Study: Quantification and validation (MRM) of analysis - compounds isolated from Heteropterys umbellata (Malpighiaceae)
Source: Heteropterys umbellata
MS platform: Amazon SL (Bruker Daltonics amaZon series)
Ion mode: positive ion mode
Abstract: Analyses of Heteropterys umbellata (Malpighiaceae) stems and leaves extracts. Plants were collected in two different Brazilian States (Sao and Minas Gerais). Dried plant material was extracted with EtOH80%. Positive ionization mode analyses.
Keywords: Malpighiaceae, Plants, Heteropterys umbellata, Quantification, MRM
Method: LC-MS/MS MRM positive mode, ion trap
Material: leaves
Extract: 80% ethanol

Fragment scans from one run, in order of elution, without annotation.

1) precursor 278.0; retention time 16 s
strong (>30%): 278.0
medium (5-30%): 277.1
weak (<5%): 277.2

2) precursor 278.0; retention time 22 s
strong (>30%): 278.0
medium (5-30%): 98.1 276.0 278.2

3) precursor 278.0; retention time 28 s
strong (>30%): 278.0
medium (5-30%): 98.1 276.0 278.2

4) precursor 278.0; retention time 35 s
strong (>30%): 277.9
medium (5-30%): 276.2 278.1
weak (<5%): 278.2

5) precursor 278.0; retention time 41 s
strong (>30%): 277.9
medium (5-30%): 276.2

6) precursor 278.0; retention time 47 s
strong (>30%): 277.0 277.3 278.0

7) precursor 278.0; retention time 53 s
strong (>30%): 277.1 278.0
medium (5-30%): 278.1

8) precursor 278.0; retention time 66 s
strong (>30%): 277.1 278.0
medium (5-30%): 278.4

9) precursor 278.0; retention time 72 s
strong (>30%): 278.0
weak (<5%): 276.1

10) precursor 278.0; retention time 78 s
strong (>30%): 278.0
weak (<5%): 276.1

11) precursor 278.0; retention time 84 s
strong (>30%): 277.2 278.0
medium (5-30%): 277.6

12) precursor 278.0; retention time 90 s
strong (>30%): 278.0
medium (5-30%): 276.1

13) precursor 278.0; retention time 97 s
strong (>30%): 277.9
medium (5-30%): 276.1 278.1

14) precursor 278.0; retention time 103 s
strong (>30%): 278.0
medium (5-30%): 277.0 277.2
weak (<5%): 278.4

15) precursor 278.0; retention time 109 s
strong (>30%): 278.0
medium (5-30%): 276.0
weak (<5%): 278.4

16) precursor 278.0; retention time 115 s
strong (>30%): 276.1 278.0
medium (5-30%): 278.1

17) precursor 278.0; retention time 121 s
strong (>30%): 278.0
medium (5-30%): 276.1

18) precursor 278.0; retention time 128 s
strong (>30%): 277.9
medium (5-30%): 276.0

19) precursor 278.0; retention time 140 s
strong (>30%): 277.1 277.9
medium (5-30%): 278.1

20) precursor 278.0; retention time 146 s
strong (>30%): 277.9
medium (5-30%): 276.0

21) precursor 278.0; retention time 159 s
strong (>30%): 276.1 278.0
medium (5-30%): 278.2
weak (<5%): 275.7

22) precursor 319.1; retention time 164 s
strong (>30%): 317.0 319.0
weak (<5%): 317.2

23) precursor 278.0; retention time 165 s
strong (>30%): 275.9 278.0
medium (5-30%): 276.1
weak (<5%): 275.6 278.2

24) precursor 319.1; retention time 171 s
strong (>30%): 317.0 319.0
medium (5-30%): 319.2

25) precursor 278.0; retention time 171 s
strong (>30%): 275.9 278.0
medium (5-30%): 275.5
weak (<5%): 276.1 276.5

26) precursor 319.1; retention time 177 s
strong (>30%): 317.0 319.0 319.2
medium (5-30%): 316.5

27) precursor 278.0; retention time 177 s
strong (>30%): 278.0
medium (5-30%): 275.4 275.9

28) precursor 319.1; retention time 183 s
strong (>30%): 316.9

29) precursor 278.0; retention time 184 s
strong (>30%): 277.0 277.9
medium (5-30%): 277.2

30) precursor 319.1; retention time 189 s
strong (>30%): 319.0
medium (5-30%): 318.1

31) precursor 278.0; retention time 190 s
strong (>30%): 278.0
medium (5-30%): 277.1 277.6
weak (<5%): 277.2

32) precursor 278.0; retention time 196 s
strong (>30%): 278.0
medium (5-30%): 277.0 277.6

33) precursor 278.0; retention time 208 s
strong (>30%): 278.0
medium (5-30%): 276.1

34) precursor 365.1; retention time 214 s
strong (>30%): 364.0 365.0

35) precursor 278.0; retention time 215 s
strong (>30%): 278.0
medium (5-30%): 276.1

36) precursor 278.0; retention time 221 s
strong (>30%): 278.0
medium (5-30%): 276.3 278.2
weak (<5%): 275.7

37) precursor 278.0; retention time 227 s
strong (>30%): 278.0
medium (5-30%): 276.3 278.2
weak (<5%): 275.7

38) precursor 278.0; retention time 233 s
strong (>30%): 278.0
medium (5-30%): 276.1

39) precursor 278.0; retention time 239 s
strong (>30%): 276.0 278.0
medium (5-30%): 276.2

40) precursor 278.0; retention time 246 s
strong (>30%): 276.1 278.0
medium (5-30%): 276.2

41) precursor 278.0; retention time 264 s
strong (>30%): 276.1 278.0

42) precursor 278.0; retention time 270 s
strong (>30%): 276.1 278.1
medium (5-30%): 278.2

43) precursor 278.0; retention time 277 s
strong (>30%): 276.1 278.0
medium (5-30%): 278.2

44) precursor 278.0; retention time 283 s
strong (>30%): 276.1 278.0
medium (5-30%): 278.1

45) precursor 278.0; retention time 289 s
strong (>30%): 276.1 278.0 278.1

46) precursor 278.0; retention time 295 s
strong (>30%): 278.0
medium (5-30%): 276.1
weak (<5%): 276.2 278.2

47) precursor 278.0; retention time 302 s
strong (>30%): 278.0
medium (5-30%): 276.0 277.7

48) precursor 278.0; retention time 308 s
strong (>30%): 276.1 278.0

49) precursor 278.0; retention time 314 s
strong (>30%): 276.1 278.0

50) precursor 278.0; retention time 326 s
strong (>30%): 276.1 278.0
medium (5-30%): 278.1

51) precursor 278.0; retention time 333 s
strong (>30%): 277.9
medium (5-30%): 276.2 277.6 278.2
weak (<5%): 275.7

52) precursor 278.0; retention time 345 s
strong (>30%): 278.0
medium (5-30%): 276.1 278.1

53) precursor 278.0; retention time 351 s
strong (>30%): 278.1
medium (5-30%): 276.1 277.7
weak (<5%): 278.3

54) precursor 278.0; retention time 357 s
strong (>30%): 278.0
medium (5-30%): 277.0 278.1 278.4
weak (<5%): 276.7

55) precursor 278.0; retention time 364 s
strong (>30%): 277.9
medium (5-30%): 276.0 278.2

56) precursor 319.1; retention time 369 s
strong (>30%): 318.0 319.2
medium (5-30%): 318.9

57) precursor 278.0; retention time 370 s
strong (>30%): 277.9
medium (5-30%): 276.0 278.2

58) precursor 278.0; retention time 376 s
strong (>30%): 276.1 278.0

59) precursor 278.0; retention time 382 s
strong (>30%): 276.1 278.0
medium (5-30%): 277.7 278.4

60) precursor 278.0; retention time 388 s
strong (>30%): 278.0
medium (5-30%): 276.1 277.7 278.4
